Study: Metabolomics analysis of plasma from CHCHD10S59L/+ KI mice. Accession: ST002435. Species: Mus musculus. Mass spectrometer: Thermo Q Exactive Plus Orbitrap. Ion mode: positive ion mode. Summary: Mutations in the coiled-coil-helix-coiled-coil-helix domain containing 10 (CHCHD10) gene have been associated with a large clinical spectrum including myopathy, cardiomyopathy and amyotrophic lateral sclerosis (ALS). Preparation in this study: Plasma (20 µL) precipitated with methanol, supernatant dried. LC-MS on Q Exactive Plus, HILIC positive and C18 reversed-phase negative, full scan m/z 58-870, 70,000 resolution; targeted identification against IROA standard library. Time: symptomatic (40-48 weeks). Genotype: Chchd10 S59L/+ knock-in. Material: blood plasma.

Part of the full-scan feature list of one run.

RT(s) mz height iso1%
1018 162.113 5.5e5 -
1018 116.082 2.9e5 -
1018 74.072 2.2e5 -
1018 132.077 1.9e5 -
1020 60.045 4.9e5 -
1020 73.029 1.8e5 -
1024 74.061 5.4e5 -
1024 124.087 2.7e5 -
1024 73.029 1.9e5 -
1025 74.061 4.9e5 -
1028 74.061 4.7e5 -
1029 114.056 2.2e5 -
1029 74.061 4.7e5 -
1029 102.092 3.6e5 -
1029 73.029 1.8e5 -
1030 60.045 4.0e5 -
1031 74.061 5.3e5 -
1033 149.024 3.2e5 -
1037 149.024 3.1e5 -
1038 162.113 4.8e5 6
1038 116.082 2.1e5 -
1038 102.092 3.4e5 -
1044 60.045 5.6e5 -
1044 102.056 2.3e5 -
1045 132.077 4.1e5 -
1045 114.056 2.3e5 -
1045 162.113 1.4e6 8
1045 104.108 8.7e5 -
1045 116.082 6.3e5 -
1045 303.885 5.2e5 -
1045 204.124 3.6e5 -
1045 494.813 3.5e5 16
1045 70.066 3.3e5 -
1045 258.111 2.7e5 -
1045 471.797 2.5e5 -
1045 470.813 1.9e5 -
1045 74.072 4.2e5 -
1046 74.061 5.0e5 -
1050 116.082 1.5e6 -
1050 74.072 1.1e6 -
1050 204.124 7.9e5 -
1050 223.989 7.7e5 -
1050 494.813 7.5e5 -
1050 132.077 6.9e5 -
1050 186.957 6.6e5 -
1050 258.111 6.5e5 -
1050 128.951 5.6e5 -
1050 470.813 5.0e5 -
1050 169.978 4.7e5 -
1050 158.962 4.7e5 -
1050 138.055 4.3e5 -
1050 102.092 3.5e5 -
1050 299.890 3.5e5 -
1050 160.134 3.4e5 -
1050 301.889 3.3e5 -
1050 200.973 3.2e5 -
1050 98.072 3.0e5 -
1050 488.824 2.8e5 -
1050 144.077 2.7e5 -
1050 145.109 2.0e5 -
1050 227.983 1.9e5 -
1050 471.797 6.5e5 -
1050 453.786 4.3e5 -
1050 116.972 2.4e5 -
1051 60.045 4.4e5 -
1052 184.986 1.4e6 -
1052 223.989 1.3e6 -
1052 186.957 1.3e6 -
1052 158.962 9.8e5 -
1052 204.124 9.4e5 -
1052 132.077 9.4e5 -
1052 114.067 8.3e5 3
1052 143.959 7.1e5 -
1052 128.951 6.8e5 -
1052 200.973 6.4e5 -
1052 186.981 5.7e5 -
1052 494.813 5.3e5 -
1052 258.111 5.0e5 -
1052 160.134 4.5e5 -
1052 280.869 4.2e5 -
1052 299.890 4.0e5 -
1052 301.889 4.0e5 -
1052 140.996 4.0e5 -
1052 182.962 3.5e5 -
1052 201.009 3.5e5 -
1052 98.072 3.1e5 -
1052 59.061 3.1e5 -
1052 141.959 3.0e5 -
1052 145.109 2.8e5 -
1052 144.077 2.7e5 -
1052 145.955 2.6e5 -
1052 306.893 2.5e5 -
1052 128.082 2.3e5 -
1052 176.972 2.1e5 -
1052 163.965 2.0e5 -
1052 130.159 2.8e5 -
1053 74.072 1.5e6 -
1053 116.082 1.3e6 -
1053 184.986 1.1e6 -
1053 186.957 8.7e5 -
